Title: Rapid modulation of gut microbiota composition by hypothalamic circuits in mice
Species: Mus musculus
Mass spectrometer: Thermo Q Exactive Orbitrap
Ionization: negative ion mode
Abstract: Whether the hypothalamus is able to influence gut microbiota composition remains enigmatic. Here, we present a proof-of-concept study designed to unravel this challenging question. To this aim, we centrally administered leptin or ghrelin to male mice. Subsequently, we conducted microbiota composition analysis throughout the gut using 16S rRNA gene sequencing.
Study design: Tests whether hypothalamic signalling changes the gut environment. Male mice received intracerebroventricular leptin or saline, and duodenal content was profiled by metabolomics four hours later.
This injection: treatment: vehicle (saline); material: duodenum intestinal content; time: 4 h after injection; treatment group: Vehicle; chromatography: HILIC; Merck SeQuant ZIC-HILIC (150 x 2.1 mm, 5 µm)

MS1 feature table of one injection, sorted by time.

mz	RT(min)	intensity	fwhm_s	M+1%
249.9422	13.12	5.1e4	77	-
159.9731	13.12	4.9e4	29	-
132.9744	13.12	3.3e4	51	-
194.0830	13.12	3.3e4	64	-
268.0784	13.18	1.2e5	22	-
169.0516	13.18	1.0e5	80	-
124.0416	13.18	6.8e4	80	-
129.0320	13.18	5.0e4	61	-
313.2386	13.18	5.0e4	131	-
205.0358	13.18	4.9e4	42	-
236.0052	13.18	4.7e4	77	-
90.9757	13.18	3.1e4	19	-
246.1095	13.23	7.1e5	13	-
202.0841	13.23	2.4e5	13	-
248.9220	13.23	1.8e5	32	-
180.9740	13.23	1.2e5	26	-
144.0677	13.23	9.1e4	54	-
229.0062	13.23	7.7e4	29	-
143.0361	13.23	7.3e4	32	-
183.0003	13.23	5.6e4	22	-
102.9577	13.23	5.6e4	19	-
160.0625	13.23	5.4e4	48	-
144.9245	13.23	4.2e4	16	-
139.0049	13.23	3.9e4	87	-
192.0345	13.23	3.6e4	80	-
215.1404	13.23	3.5e4	29	-
173.0829	13.23	3.0e4	26	-
62.9854	13.23	2.5e4	29	-
163.0259	13.28	8.2e5	109	-
146.9671	13.28	7.7e5	19	-
267.1459	13.28	6.3e5	13	-
134.0484	13.28	5.5e5	327	-
68.9958	13.28	4.0e5	61	-
116.0729	13.28	3.8e5	13	-
228.9992	13.28	1.9e5	38	-
137.1056	13.28	1.5e5	16	-
157.0128	13.28	8.7e4	26	-
122.0869	13.28	7.3e4	22	-
72.9933	13.28	5.7e4	74	-
144.0466	13.28	5.3e4	106	-
63.9926	13.28	5.0e4	32	-
72.0092	13.28	4.7e4	32	-
119.9482	13.28	4.2e4	13	-
115.0161	13.28	3.9e4	16	-
150.0406	13.28	3.0e4	58	-
183.0559	13.28	2.8e4	48	-
207.0516	13.33	7.4e5	58	-
209.0672	13.33	6.6e5	61	8
399.2752	13.33	4.3e5	61	32
258.0381	13.33	4.1e5	10	-
91.0275	13.33	3.9e5	42	-
74.0249	13.33	2.4e5	32	-
154.0587	13.33	2.0e5	61	-
133.0210	13.33	1.6e5	61	-
306.1308	13.33	1.6e5	16	-
239.0775	13.33	1.5e5	58	-
130.0633	13.33	1.5e5	19	-
182.9981	13.33	1.3e5	51	-
114.0573	13.33	1.2e5	42	-
147.0310	13.33	1.2e5	71	-
375.2753	13.33	1.2e5	58	-
373.2094	13.33	6.2e4	13	-
208.0831	13.33	5.4e4	19	-
120.0711	13.33	4.3e4	42	-
322.0449	13.33	4.3e4	16	-
273.0199	13.39	4.8e5	29	7
197.0675	13.39	1.8e5	80	-
73.0296	13.39	4.9e4	151	-
162.0499	13.39	3.0e4	26	-
242.0722	13.44	2.2e5	13	-
319.0910	13.44	2.2e5	22	-
354.0726	13.44	1.8e5	19	-
362.0505	13.44	8.1e4	22	-
255.0098	13.44	7.9e4	29	-
168.0440	13.44	6.3e4	19	-
292.0719	13.49	3.5e5	16	-
816.3076	13.49	3.3e5	13	-
75.5269	13.49	2.1e5	13	-
333.0592	13.49	2.0e5	29	-
78.9582	13.49	1.2e5	16	-
294.0695	13.49	9.6e4	13	-
627.1921	13.49	6.4e4	13	-
281.2486	13.49	4.0e4	35	-
386.0331	13.55	4.6e5	16	-
241.0121	13.55	3.9e5	10	-
370.0886	13.55	2.7e5	19	-
130.0633	13.60	1.3e5	35	-
401.2912	13.60	8.4e4	54	-
154.0158	13.60	3.0e4	22	-
161.0578	13.65	5.4e5	13	-
202.0841	13.65	2.6e5	13	-
262.1042	13.65	2.2e5	13	-
303.1309	13.65	1.5e5	13	-
138.9860	13.65	9.2e4	13	-
273.1202	13.71	6.8e5	13	-
86.0000	13.71	2.9e5	54	-
267.1457	13.71	1.4e5	13	-
133.0101	13.71	1.1e5	16	-
319.1259	13.71	8.7e4	19	-
159.9663	13.71	7.0e4	26	-
454.3037	13.71	5.9e4	16	-
304.2360	13.71	5.3e4	26	-
191.0205	13.71	4.5e4	29	-
295.2277	13.71	4.5e4	102	-
112.0247	13.71	4.5e4	19	-
163.0412	13.71	4.4e4	70	-
185.0939	13.71	4.4e4	61	-
457.2055	13.71	2.6e4	13	-
91.0276	13.76	4.0e5	29	-
175.0257	13.76	2.5e5	54	-
322.0447	13.76	1.6e5	16	-
187.9425	13.76	1.6e5	51	-
540.0527	13.76	1.5e5	13	-
423.2750	13.76	1.0e5	67	-
229.9375	13.76	9.4e4	54	-
267.9526	13.76	4.5e4	45	-
68.9940	13.76	4.1e4	74	-
168.9822	13.76	3.3e4	26	-
112.0417	13.76	3.1e4	22	-
145.0154	13.76	3.0e4	35	-
237.0619	13.76	2.8e4	29	-
259.1045	13.82	5.0e5	13	-
254.0153	13.82	8.6e4	48	-
133.0106	13.82	8.3e4	22	-
435.2359	13.82	5.6e4	16	-
333.1419	13.82	4.3e4	22	-
146.0834	13.82	3.4e4	51	-
136.0528	13.82	2.4e4	26	-
118.0240	13.87	6.2e4	61	-
289.1151	13.87	6.0e4	26	-
221.9033	13.87	4.5e4	45	-
166.0156	13.87	3.2e4	19	-
160.0414	13.87	2.8e4	16	-
174.9477	13.87	2.7e4	29	-
188.0685	13.92	1.9e5	13	-
182.9976	13.92	1.3e5	176	-
96.0099	13.92	6.4e4	48	-
62.9853	13.92	4.4e4	38	-
126.9063	13.92	3.8e4	38	-
173.0576	13.92	3.6e4	26	-
146.9246	13.92	3.2e4	32	-
68.9958	13.97	3.9e5	26	-
292.1148	13.97	2.9e5	16	-
254.0630	13.97	2.2e5	13	-
232.9317	13.97	2.0e5	64	22
301.1305	13.97	1.5e5	13	-
327.2333	13.97	8.9e4	67	-
130.9586	13.97	8.4e4	35	-
431.1893	13.97	7.2e4	16	-
276.0448	13.97	6.4e4	13	-
181.9481	13.97	5.7e4	48	-
84.9911	13.97	5.1e4	32	-
84.9437	13.97	4.0e4	35	-
115.0162	13.97	3.8e4	54	-
140.0131	14.03	2.6e5	51	-
134.8663	14.03	2.5e5	42	-
248.9219	14.03	2.0e5	48	-
83.0256	14.03	1.4e5	22	-
172.9587	14.03	1.2e5	51	-
203.9373	14.03	9.3e4	48	-
117.0571	14.03	6.8e4	330	-
135.9721	14.03	6.4e4	42	-
259.0221	14.03	6.4e4	38	-
121.9453	14.03	3.9e4	29	-
186.9345	14.03	3.1e4	32	-
666.1637	14.03	3.0e4	35	-
144.9245	14.03	2.8e4	48	-
140.9873	14.08	4.3e5	42	-
245.0890	14.08	2.0e5	13	-
357.2507	14.08	1.3e5	16	-
157.9773	14.08	1.3e5	45	-
157.0129	14.08	1.1e5	22	-
159.9730	14.08	9.3e4	38	-
258.9155	14.08	6.8e4	32	-
174.0029	14.08	6.8e4	22	-
514.2837	14.08	6.3e4	54	-
183.0003	14.08	5.7e4	35	-
214.8804	14.08	5.4e4	42	-
185.0131	14.08	5.2e4	16	-
403.3067	14.08	5.1e4	135	-
558.0644	14.08	5.0e4	32	-
84.0097	14.08	4.7e4	253	-
224.0417	14.08	4.1e4	48	-
194.9249	14.08	3.4e4	45	-
132.8691	14.13	4.3e5	58	-
90.9811	14.13	4.0e5	38	-
129.9770	14.13	3.4e5	51	-
235.9538	14.13	2.7e5	42	-
180.9739	14.13	1.7e5	32	-
217.9922	14.13	1.2e5	42	-
349.1367	14.13	1.0e5	19	-
142.9829	14.13	7.7e4	51	-
248.9604	14.13	7.5e4	42	-
197.9638	14.13	6.9e4	35	-
116.9299	14.13	5.7e4	48	-
210.9321	14.13	5.6e4	22	-
233.9304	14.13	4.9e4	54	-
125.0005	14.13	3.3e4	38	-
164.0475	14.13	2.3e4	26	-
68.9958	14.19	3.9e5	42	-
218.0787	14.19	3.7e5	13	-
160.8430	14.19	2.6e5	35	-
162.8402	14.19	2.5e5	38	-
159.0786	14.19	2.0e5	48	-
144.0313	14.19	1.2e5	38	-
169.0516	14.19	9.9e4	51	-
173.0940	14.19	7.4e4	83	-
439.2312	14.19	7.1e4	19	-
125.0257	14.19	6.4e4	67	-
153.0316	14.19	5.4e4	13	-
181.0376	14.19	4.4e4	102	-
215.1404	14.19	3.9e4	54	-
227.0777	14.19	3.8e4	58	-
90.9800	14.24	2.7e5	26	-
229.1559	14.24	9.5e4	29	-
565.0482	14.24	9.2e4	13	-
164.8371	14.24	8.2e4	29	-
376.1476	14.24	7.8e4	26	-
107.9951	14.24	5.4e4	42	-
98.0255	14.24	4.2e4	54	-
280.0282	14.24	3.8e4	32	-
139.0049	14.24	3.6e4	48	-
112.9385	14.29	5.8e5	13	-
66.0097	14.29	1.0e5	279	-
63.9926	14.29	6.2e4	35	-
82.9466	14.29	3.4e4	58	-
162.9411	14.29	2.7e4	29	-
90.9819	14.35	2.6e5	22	-
187.8617	14.35	2.1e5	38	-
189.8588	14.35	1.4e5	32	-
102.9577	14.35	9.7e4	42	-
236.0052	14.35	5.6e4	45	-
368.1941	14.35	5.3e4	29	-
114.9911	14.35	5.1e4	61	-
289.0675	14.35	4.8e4	64	-
275.0997	14.35	4.4e4	13	-
132.0678	14.35	4.4e4	157	-
340.1415	14.35	4.3e4	16	-
156.0676	14.35	3.6e4	16	-
160.0415	14.35	3.4e4	19	-
267.1459	14.40	2.9e5	13	-
119.9482	14.40	1.3e5	38	-
182.9809	14.40	1.0e5	70	-
338.1834	14.40	9.7e4	13	-
226.9967	14.40	6.6e4	42	-
249.9422	14.40	5.0e4	48	-
118.9053	14.40	4.7e4	54	-
313.0982	14.40	3.4e4	29	-
73.9708	14.40	1.6e4	45	-
246.9876	14.45	5.6e4	54	-
173.0828	14.45	3.2e4	38	-
235.9264	14.51	6.3e4	61	-
311.2227	14.51	3.5e4	115	-
243.0624	14.51	3.0e4	22	-
273.0200	14.56	4.2e5	35	-
245.0543	14.56	2.7e5	32	-
296.0515	14.56	2.3e5	32	-
113.0563	14.56	2.2e5	195	-
135.0196	14.56	1.3e5	48	-
479.1171	14.56	1.2e5	22	-
220.0328	14.56	9.8e4	26	-
78.9592	14.56	9.2e4	13	-
280.0354	14.56	6.8e4	32	-
662.1841	14.56	6.6e4	16	-
272.0903	14.56	6.2e4	19	-
312.0254	14.56	4.6e4	16	-
594.1962	14.61	3.0e5	13	-
218.0358	14.61	2.7e5	26	-
274.0694	14.61	2.5e5	13	-
122.9865	14.61	1.9e5	16	-
229.0617	14.61	9.9e4	13	-
670.8152	14.61	6.4e4	13	-
401.1016	14.61	5.8e4	19	-
137.1057	14.61	4.6e4	58	-
228.0739	14.67	1.3e5	16	-
133.0102	14.67	8.3e4	26	-
159.0615	14.67	3.3e4	32	-
75.0090	14.72	3.9e5	144	-
317.0101	14.72	1.6e5	26	-
428.1208	14.72	5.3e4	22	-
306.0416	14.72	4.5e4	22	-
103.0048	14.77	5.5e4	163	-
312.9287	14.77	4.8e4	19	-
226.0653	14.77	4.0e4	19	-
162.0499	14.77	2.9e4	42	-
91.0271	14.83	3.5e5	29	-
267.1459	14.83	2.8e5	22	-
91.0142	14.83	1.4e5	45	-
90.9810	14.88	4.1e5	32	-
253.1306	14.88	3.1e5	13	-
320.1728	14.88	1.0e5	13	-
467.3020	14.88	3.9e4	38	-
68.9957	14.93	3.7e5	13	-
155.0474	14.93	1.4e5	112	-
118.0061	14.93	3.4e4	16	-
372.2252	14.99	1.6e5	13	-
153.0316	14.99	3.6e4	48	-
280.0259	15.04	3.4e5	16	-
377.9934	15.04	1.8e5	13	-
194.9373	15.04	1.3e5	13	-
455.2257	15.04	1.0e5	19	-
191.0203	15.04	8.9e4	13	-
88.9886	15.04	7.6e4	77	-
348.0137	15.04	7.5e4	16	-
220.9625	15.04	5.8e4	38	-
780.4242	15.04	4.9e4	32	-
139.0048	15.04	4.2e4	35	-
124.0416	15.04	3.8e4	90	-
453.3038	15.04	3.6e4	35	-
216.9098	15.09	6.0e5	13	-
164.9485	15.09	3.4e5	26	-
98.9568	15.09	3.2e5	13	-
134.8663	15.09	2.5e5	80	-
228.9992	15.09	1.9e5	42	-
112.9385	15.09	1.6e5	19	-
232.9317	15.09	1.4e5	19	22
187.9425	15.09	1.1e5	38	-
229.9374	15.09	8.5e4	35	-
159.9663	15.09	6.7e4	19	-
196.8856	15.09	6.0e4	25	-
238.8914	15.09	3.8e4	13	-
267.9526	15.09	3.5e4	32	-
132.8691	15.15	4.6e5	77	-
292.1666	15.15	1.7e5	16	-
229.0054	15.15	1.0e5	89	-
186.9303	15.15	6.5e4	16	-
157.0377	15.15	4.0e4	67	-
168.9820	15.15	4.0e4	22	-
127.0050	15.15	3.4e4	32	-
144.9246	15.15	3.4e4	64	-
200.0936	15.15	2.3e4	32	-
248.9219	15.20	1.7e5	42	-
181.9386	15.20	1.6e5	32	-
136.8643	15.20	1.3e5	74	-
91.0147	15.20	1.2e5	51	-
130.0633	15.20	1.0e5	93	-
135.9722	15.20	5.8e4	289	-
181.0726	15.20	5.4e4	45	-
141.0317	15.20	2.7e4	51	-
175.0257	15.25	2.0e5	48	-
286.1882	15.25	1.4e5	19	-
182.9805	15.25	1.0e5	25	-
130.9585	15.25	9.5e4	70	-
154.9199	15.25	7.6e4	32	-
232.9360	15.25	5.5e4	22	-
233.9303	15.25	4.5e4	35	-
249.9422	15.25	4.3e4	42	-
387.2246	15.25	4.2e4	19	-
82.9466	15.25	3.9e4	48	-
210.9411	15.25	3.8e4	19	-
172.9424	15.25	2.9e4	26	-
451.2708	15.25	2.8e4	26	-
91.0275	15.31	4.2e5	38	-
113.0499	15.31	6.8e4	202	-
134.0009	15.31	6.0e4	35	-
144.0465	15.31	4.3e4	80	-
183.0045	15.31	4.3e4	51	-
110.0260	15.31	3.0e4	26	-
145.0153	15.31	2.6e4	19	-
317.1254	15.36	1.5e5	13	-
380.1212	15.36	1.2e5	13	-
146.9245	15.36	4.6e4	80	-
108.0435	15.36	3.4e4	19	-
235.9264	15.36	3.3e4	42	-
181.9479	15.36	2.9e4	35	-
162.0572	15.36	2.6e4	38	-
329.2194	15.41	1.0e5	45	-
158.8477	15.41	4.8e4	48	-
445.0529	15.41	3.5e4	19	-
185.0131	15.41	3.3e4	22	-
68.9958	15.47	3.9e5	35	-
90.9808	15.47	3.7e5	48	-
289.0677	15.47	5.5e4	32	-
148.9507	15.47	5.3e4	45	-
118.0241	15.47	5.1e4	35	-
188.9338	15.47	5.0e4	58	-
152.9970	15.47	4.7e4	51	-
258.1818	15.52	3.5e5	16	-
315.2036	15.52	1.4e5	26	-
359.2300	15.52	8.3e4	32	-
170.8717	15.52	5.3e4	48	-
118.9053	15.52	5.0e4	61	-
158.0469	15.52	3.0e4	19	-
130.9848	15.57	8.5e4	51	-
116.9084	15.57	6.0e4	90	-
354.1784	15.57	5.8e4	19	-
197.8903	15.57	3.9e4	39	-
175.9696	15.63	1.1e5	51	-
203.0054	15.63	3.6e4	29	-
121.9453	15.68	6.7e4	45	-
90.9345	15.68	3.7e4	32	-
183.0552	15.68	2.4e4	29	-
162.8402	15.73	6.5e5	51	-
160.8430	15.73	6.1e5	51	-
189.8588	15.73	3.8e5	54	-
164.8370	15.73	2.2e5	51	-
381.1893	15.73	7.7e4	16	-
241.8991	15.73	3.9e4	19	-
226.9966	15.73	3.4e4	51	-
187.8617	15.79	5.9e5	54	-
